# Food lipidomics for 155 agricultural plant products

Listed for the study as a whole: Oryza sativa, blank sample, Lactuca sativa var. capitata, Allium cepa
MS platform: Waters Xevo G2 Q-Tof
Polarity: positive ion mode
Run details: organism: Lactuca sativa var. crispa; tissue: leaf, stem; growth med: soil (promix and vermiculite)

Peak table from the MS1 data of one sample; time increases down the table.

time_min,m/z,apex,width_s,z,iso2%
9.63,897.850,4.5e2,1,-,-
9.63,747.595,4.4e2,1,1,-
9.63,759.568,3.4e2,2,-,-
9.63,1021.888,1.4e3,2,-,-
9.63,758.566,3.7e2,8,-,-
9.63,997.917,3.3e2,2,-,-
9.64,1047.922,3.2e2,3,-,-
9.64,1006.891,9.7e2,5,-,-
9.64,689.696,8.3e2,2,1,-
9.65,898.842,9.2e2,3,-,-
9.65,190.960,8.9e2,3,-,-
9.65,169.138,6.7e2,6,-,-
9.65,871.573,1.3e3,1,-,-
9.65,712.485,1.1e3,6,-,-
9.65,111.091,6.7e2,2,-,-
9.65,899.856,5.1e2,1,-,-
9.65,688.492,4.7e2,5,-,-
9.66,688.697,1.4e3,4,-,-
9.66,696.674,9.2e2,2,-,-
9.66,691.493,5.1e2,1,-,-
9.66,338.349,3.5e2,5,-,-
9.66,710.480,3.4e2,3,-,-
9.66,873.580,3.2e2,5,-,-
9.66,747.610,6.5e2,2,-,-
9.66,170.130,1.1e3,3,-,-
9.66,949.851,3.4e2,3,-,-
9.66,599.501,3.2e2,2,-,-
9.67,712.500,1.1e3,6,-,-
9.67,909.844,9.8e2,6,1,-
9.67,924.868,5.3e2,2,1,74
9.67,690.707,3.5e2,4,-,-
9.67,537.444,3.5e2,10,-,-
9.67,688.505,3.3e2,5,-,-
9.68,695.462,6.2e2,9,-,-
9.68,1023.889,9.3e2,10,-,-
9.68,1110.744,5.1e2,8,-,-
9.68,712.462,3.5e2,3,-,-
9.68,1112.752,3.3e2,2,1,-
9.69,1064.939,5.6e2,5,-,-
9.70,884.849,7.3e2,4,-,-
9.70,691.505,5.9e2,3,-,-
9.70,1025.844,5.4e2,6,-,-
9.70,628.583,4.1e2,5,-,-
9.72,715.510,9.7e2,4,-,-
9.72,1048.909,7.6e2,5,1,-
9.72,1026.833,5.2e2,6,-,-
9.72,950.868,3.2e2,4,-,-
9.73,1109.727,7.5e2,3,-,-
9.73,885.827,5.3e2,4,-,-
9.73,129.102,4.4e2,4,-,-
9.73,1150.995,3.8e2,6,-,-
9.73,1091.923,3.7e2,5,-,-
9.74,747.609,8.2e2,7,1,-
9.74,780.781,6.8e2,3,-,-
9.74,859.815,5.3e2,3,-,-
9.74,909.810,3.6e2,6,1,-
9.75,1109.744,7.2e2,7,-,-
9.75,691.517,4.2e2,4,-,-
9.76,714.509,1.3e3,8,-,-
9.76,627.568,6.5e2,4,-,-
9.78,1111.739,9.8e2,8,-,-
9.78,758.579,4.1e2,2,-,-
9.78,983.893,1.1e3,5,-,-
9.78,1024.906,6.1e2,3,-,-
9.78,1104.864,4.9e2,4,-,-
9.78,768.759,4.1e2,3,-,-
9.78,1047.893,3.9e2,7,-,-
9.78,832.804,3.4e2,6,-,-
9.78,392.283,3.4e2,2,-,-
9.79,536.436,7.9e2,3,-,-
9.79,908.835,6.3e2,3,-,-
9.79,139.123,3.8e2,2,-,-
9.79,597.485,3.6e2,2,-,-
9.79,714.503,1.7e3,8,-,-
9.79,1106.883,5.3e2,2,-,-
9.79,241.199,4.7e2,2,-,-
9.79,689.498,4.0e2,4,-,-
9.80,690.510,1.2e3,8,-,-
9.80,149.934,1.0e3,5,-,-
9.80,1063.926,8.7e2,2,-,-
9.80,169.134,6.0e2,6,-,-
9.80,1008.902,5.0e2,1,-,-
9.80,1020.742,4.4e2,2,-,-
9.80,425.804,4.3e2,4,-,-
9.80,576.514,3.5e2,2,-,-
9.81,627.579,5.6e2,2,-,-
9.81,1112.737,3.8e2,6,-,-
9.81,983.865,6.9e2,2,-,-
9.82,691.490,5.6e2,5,-,-
9.82,984.889,5.2e2,3,-,-
9.82,710.474,4.1e2,5,-,-
9.82,712.490,9.2e2,9,-,-
9.82,169.131,5.7e2,4,-,-
9.82,893.530,5.7e2,4,-,-
9.82,713.483,5.3e2,6,2,-
9.82,907.523,3.6e2,2,-,-
9.83,666.705,7.7e2,3,-,-
9.83,692.525,7.7e2,2,-,-
9.83,691.508,5.8e2,4,-,-
9.83,715.519,4.3e2,3,-,-
9.83,892.528,4.0e2,3,-,-
9.84,971.869,5.2e2,3,-,-
9.84,169.135,4.9e2,3,-,-
9.84,1427.956,4.8e2,2,-,-
9.85,806.790,1.0e3,5,1,-
9.85,872.565,7.3e2,4,-,-
9.85,713.472,5.1e2,3,-,-
9.85,639.690,4.7e2,2,-,-
9.85,871.575,1.3e3,15,-,-
9.85,575.505,6.7e2,2,-,-
9.85,970.877,4.3e2,5,-,-
9.85,832.820,3.8e2,2,-,-
9.85,537.435,3.6e2,3,-,-
9.85,1074.992,3.5e2,4,-,-
9.86,188.960,7.3e2,15,-,-
9.86,1023.874,6.8e2,1,-,-
9.86,688.491,4.8e2,4,-,-
9.86,970.864,4.1e2,3,-,-
9.86,147.933,9.0e2,11,-,-
9.86,719.474,3.2e2,6,-,-
9.87,1020.884,1.5e3,3,-,-
9.87,691.517,7.8e2,2,-,-
9.87,409.384,4.0e2,3,-,-
9.87,690.503,1.4e3,8,-,-
9.87,808.806,1.0e3,4,-,-
9.87,791.786,4.1e2,6,-,-
9.87,758.546,5.5e2,2,-,-
9.87,833.804,3.5e2,2,-,-
9.88,758.573,8.3e2,1,-,-
9.88,894.543,5.8e2,4,-,-
9.88,125.106,4.9e2,3,-,-
9.88,536.416,3.9e2,2,-,-
9.88,391.285,1.6e3,9,-,-
9.88,893.536,6.0e2,4,-,-
9.89,190.959,8.8e2,7,-,-
9.89,933.908,6.6e2,2,-,-
9.89,397.385,6.1e2,6,-,-
9.89,713.495,5.9e2,2,-,-
9.89,716.518,5.8e2,3,-,-
9.89,667.714,3.3e2,2,-,-
9.90,673.475,3.5e2,2,-,-
9.90,199.176,3.4e2,2,-,-
9.90,932.874,1.3e3,4,-,-
9.91,958.881,6.2e2,3,1,-
9.91,537.441,5.3e2,2,-,-
9.91,129.104,5.2e2,3,-,-
9.91,714.494,1.5e3,2,-,-
9.91,149.028,8.8e2,3,-,-
9.91,872.600,7.3e2,2,-,-
9.91,536.442,5.9e2,5,-,-
9.91,575.496,4.3e2,2,-,-
9.91,714.517,1.1e3,5,-,-
9.91,691.504,5.8e2,4,-,-
9.91,710.466,3.9e2,6,-,-
9.91,118.087,3.6e2,2,-,-
9.91,629.587,3.3e2,2,-,-
9.92,933.874,9.2e2,3,1,-
9.92,910.831,8.6e2,2,-,-
9.92,911.821,6.6e2,2,-,-
9.92,688.490,5.1e2,2,-,-
9.92,338.335,4.2e2,2,-,-
9.92,756.550,3.7e2,5,-,-
9.93,932.850,1.2e3,3,-,-
9.93,695.452,5.9e2,3,-,-
9.94,409.386,6.0e2,1,1,-
9.94,894.529,4.9e2,1,-,-
9.94,147.930,8.4e2,4,-,-
9.94,536.425,5.9e2,2,-,-
9.94,716.518,5.3e2,1,-,-
9.95,893.548,5.3e2,3,-,-
9.95,947.682,4.1e2,2,-,-
9.95,859.794,1.0e3,2,-,-
9.95,714.481,8.2e2,2,-,-
9.95,695.465,6.1e2,10,-,-
9.95,199.170,3.4e2,4,-,-
9.96,241.207,3.9e2,2,-,-
9.96,910.838,7.5e2,4,-,-
9.96,183.152,3.7e2,2,-,-
9.97,984.886,5.7e2,3,-,-
9.97,899.828,5.6e2,4,-,-
9.97,719.457,4.7e2,4,-,-
9.97,118.089,3.3e2,2,-,-
9.97,872.590,8.5e2,2,-,-
9.97,139.124,3.7e2,2,-,-
9.98,714.496,1.2e3,4,-,-
9.98,958.890,7.3e2,2,-,-
9.98,860.829,4.8e2,3,-,-
9.98,871.603,3.7e2,2,-,-
9.98,860.803,3.4e2,3,-,-
9.98,803.822,3.3e2,2,-,-
9.99,627.566,4.3e2,1,-,-
9.99,183.156,4.1e2,2,-,-
9.99,158.156,3.6e2,2,-,-
9.99,846.810,3.4e2,2,-,-
9.99,169.134,5.9e2,9,-,-
9.99,691.483,4.5e2,2,-,-
10.00,536.439,6.4e2,5,-,-
10.00,911.858,5.8e2,4,1,-
10.00,926.853,4.5e2,1,-,-
10.01,797.797,5.2e2,2,-,-
10.01,899.849,4.5e2,2,-,-
10.01,409.380,1.1e3,6,-,-
10.01,575.490,3.9e2,2,-,-
10.02,690.710,1.0e3,6,-,-
10.02,688.488,1.0e3,3,-,-
10.02,860.844,6.4e2,3,-,-
10.02,777.802,5.0e2,3,-,-
10.02,894.530,4.7e2,1,-,-
10.02,129.102,3.7e2,5,-,-
10.02,871.565,1.4e3,2,-,-
10.02,690.720,9.4e2,2,-,-
10.02,536.427,6.3e2,2,-,-
10.02,691.501,5.6e2,3,-,-
10.02,392.291,4.4e2,3,-,-
10.02,207.157,3.6e2,1,-,-
10.02,712.481,1.1e3,6,-,-
10.02,796.805,4.7e2,2,-,-
10.02,1390.292,3.4e2,2,-,-
10.03,712.494,1.1e3,2,1,-
10.03,926.901,3.5e2,4,-,-
10.03,545.508,4.1e2,2,-,-
10.03,118.085,3.8e2,3,-,-
10.03,183.151,3.6e2,2,-,-
10.04,893.532,4.5e2,3,-,-
10.04,926.872,3.6e2,3,-,-
10.04,338.342,3.2e2,7,-,-
10.04,893.553,8.4e2,2,-,-
10.04,846.801,6.6e2,2,-,-
10.04,241.198,5.9e2,1,-,-
10.04,796.765,4.9e2,4,-,-
10.04,710.475,4.5e2,4,-,-
10.04,111.091,3.9e2,4,-,-
10.05,886.859,6.0e2,3,-,-
10.05,713.506,5.6e2,3,-,-
10.05,691.709,4.1e2,4,-,-
10.05,717.441,3.3e2,1,-,-
10.05,536.432,7.5e2,2,-,-
10.05,537.451,3.3e2,4,-,-
10.06,910.851,9.8e2,4,-,-
10.06,125.109,5.0e2,1,-,-
10.06,912.831,4.6e2,2,-,-
10.06,391.283,1.3e3,4,-,-
10.06,1061.017,7.5e2,3,-,-
10.07,985.899,1.1e3,2,-,-
10.07,170.128,9.7e2,11,-,-
10.07,1148.879,5.2e2,2,-,-
10.07,958.880,5.1e2,5,1,-
10.08,188.956,1.0e3,2,-,-
10.08,397.387,3.2e2,4,-,-
10.08,910.836,1.3e3,4,1,-
10.09,933.902,7.4e2,2,-,-
10.09,690.512,1.4e3,3,-,-
10.09,1149.859,8.1e2,3,1,-
10.09,207.159,7.2e2,2,-,-
10.09,758.587,4.1e2,2,-,-
10.09,986.904,3.9e2,4,-,-
10.09,190.960,8.7e2,8,-,-
10.09,1026.923,5.8e2,2,-,-
10.09,716.517,5.5e2,5,-,-
10.09,445.361,4.9e2,2,-,-
10.09,167.036,3.8e2,6,-,-
10.09,782.566,3.7e2,2,-,-
10.09,692.519,3.2e2,2,-,-
10.10,712.495,6.9e2,1,-,-
10.10,715.499,5.5e2,3,-,-
10.10,695.455,5.4e2,4,1,-
10.10,984.913,1.1e3,1,-,-
10.10,169.137,6.4e2,5,-,-
10.10,1148.854,4.6e2,1,-,-
10.10,1011.923,3.3e2,4,-,-
10.11,1150.876,6.7e2,5,-,-
10.12,691.507,7.1e2,6,-,-
10.12,111.093,5.1e2,3,-,-
10.12,689.487,3.8e2,1,-,-
10.12,716.505,6.2e2,2,-,-
10.12,886.833,4.7e2,2,-,-
10.12,409.393,4.7e2,2,-,-
10.12,984.885,1.3e3,3,-,-
10.12,910.852,7.4e2,2,-,-
10.12,1054.802,3.7e2,1,-,-
10.12,1102.034,3.3e2,3,-,-
10.12,1101.014,3.2e2,2,-,-
10.13,445.369,5.8e2,3,-,-
10.13,536.422,4.2e2,3,-,-
10.13,759.561,3.6e2,4,-,-
10.13,927.885,3.3e2,2,-,-
10.14,1061.003,1.2e3,3,-,-
10.14,673.477,4.0e2,2,-,-
10.14,712.492,9.9e2,2,-,-
10.14,887.837,4.6e2,2,-,-
10.14,911.856,4.4e2,4,1,-
10.14,279.160,4.2e2,4,-,-
10.15,984.901,1.1e3,3,-,-
10.15,872.579,6.8e2,2,-,-
10.15,536.443,6.0e2,7,1,-
10.15,715.511,5.9e2,3,-,-
10.15,910.873,3.5e2,2,-,-
10.16,190.962,8.0e2,2,-,-
10.16,188.954,6.3e2,2,-,-
10.16,409.388,5.8e2,4,-,-
10.16,1056.298,5.4e2,5,-,-
10.16,128.111,4.4e2,1,-,-
10.16,139.124,3.8e2,5,-,-
10.16,926.896,3.4e2,3,-,-
10.16,391.285,1.4e3,7,-,-
10.16,692.519,3.2e2,4,-,-
10.17,1049.910,8.1e2,3,-,-
10.17,937.872,5.3e2,3,1,-
10.17,713.479,4.2e2,4,-,-
10.17,717.454,4.0e2,2,-,-
10.17,895.533,3.5e2,2,-,-
10.17,896.689,3.2e2,2,-,-
10.17,575.499,6.5e2,2,-,-
10.18,188.960,1.1e3,15,-,-
10.18,147.933,1.1e3,3,-,-
10.18,167.035,4.3e2,7,-,-
10.18,936.871,1.1e3,2,-,-
10.18,190.957,7.7e2,2,-,-
10.18,909.864,5.5e2,3,-,-
10.19,1059.002,1.0e3,1,-,-
10.19,712.473,5.4e2,2,-,-
10.19,1048.927,5.0e2,2,-,-
10.19,1048.884,6.0e2,4,-,-
10.19,697.481,5.4e2,2,1,-
10.19,886.847,9.7e2,5,-,-
10.19,1048.907,8.2e2,7,-,-
10.19,111.090,5.9e2,2,-,-
10.20,1321.242,5.1e2,3,-,-
10.20,118.086,4.9e2,3,-,-
10.20,537.453,4.8e2,2,-,-
10.20,190.962,6.3e2,4,-,-
10.20,688.505,5.3e2,2,-,-
10.20,696.464,3.6e2,2,-,-
10.21,872.571,7.4e2,3,-,-
10.21,575.507,4.5e2,2,-,-
10.21,977.899,3.2e2,2,-,-
10.22,716.507,3.8e2,4,-,-
10.22,1056.796,5.1e2,3,1,-
10.23,691.509,5.5e2,5,-,-
10.23,758.580,5.1e2,2,-,-
10.23,717.448,4.2e2,2,-,-
10.23,894.535,5.0e2,6,-,-
10.23,207.158,4.3e2,2,-,-
10.23,809.830,3.6e2,3,-,-
10.24,688.494,4.8e2,4,-,-
10.24,809.814,4.9e2,4,-,-
10.25,884.838,6.5e2,1,-,-
10.25,149.933,9.8e2,8,-,-
10.25,719.461,4.5e2,4,-,-
10.25,872.608,4.5e2,2,-,-
10.25,893.543,3.8e2,1,-,-
10.25,696.459,3.6e2,4,-,-
10.25,409.385,1.0e3,3,-,-
10.25,871.593,8.1e2,2,-,-
10.25,712.499,7.6e2,5,-,-
10.25,1049.895,6.9e2,4,-,-
10.25,536.437,4.6e2,5,-,-
10.25,1054.791,4.0e2,5,-,-
10.25,713.481,3.9e2,2,-,-
10.26,171.150,3.8e2,3,-,-
10.26,536.427,4.5e2,3,-,-
10.27,673.469,4.5e2,2,-,-
10.27,808.821,5.1e2,2,-,-
10.27,691.520,3.8e2,2,-,-
10.28,715.499,5.3e2,2,-,-
10.28,713.505,3.4e2,2,-,-
10.28,695.460,6.9e2,4,-,-
10.28,1055.811,5.3e2,3,-,-
10.28,125.104,4.1e2,2,-,-
10.28,893.555,6.3e2,2,-,-
10.28,575.513,3.6e2,3,-,-
10.29,692.720,3.4e2,2,-,-
10.29,1054.808,4.0e2,2,-,-
10.30,716.524,5.5e2,10,-,-
10.30,118.085,3.8e2,2,-,-
10.30,1055.292,6.3e2,4,1,-
10.30,912.858,5.8e2,5,-,-
10.30,1056.828,3.3e2,1,-,-
10.31,715.514,5.8e2,8,-,-
10.31,190.957,8.7e2,3,-,-
10.31,872.568,9.8e2,2,-,-
10.31,1321.215,3.8e2,2,-,-
10.31,392.293,3.4e2,7,-,-
10.32,391.283,1.5e3,5,-,-
10.32,690.505,1.5e3,7,-,-
10.32,946.910,4.0e2,2,-,-
10.32,759.566,3.3e2,2,-,-
10.33,149.025,1.2e3,3,-,-
10.33,712.490,9.7e2,2,1,-
10.33,151.125,5.2e2,1,-,-
10.33,1056.783,4.3e2,2,1,-
10.33,427.380,3.7e2,2,-,-
10.33,149.932,9.8e2,12,-,-
10.33,1054.797,3.6e2,2,-,-
10.34,893.529,5.6e2,7,-,-
10.34,837.858,5.1e2,2,-,-
10.34,536.443,3.7e2,2,-,-
10.35,886.861,9.3e2,1,-,-
10.35,171.148,3.9e2,3,-,-
10.35,391.288,1.2e3,2,-,-
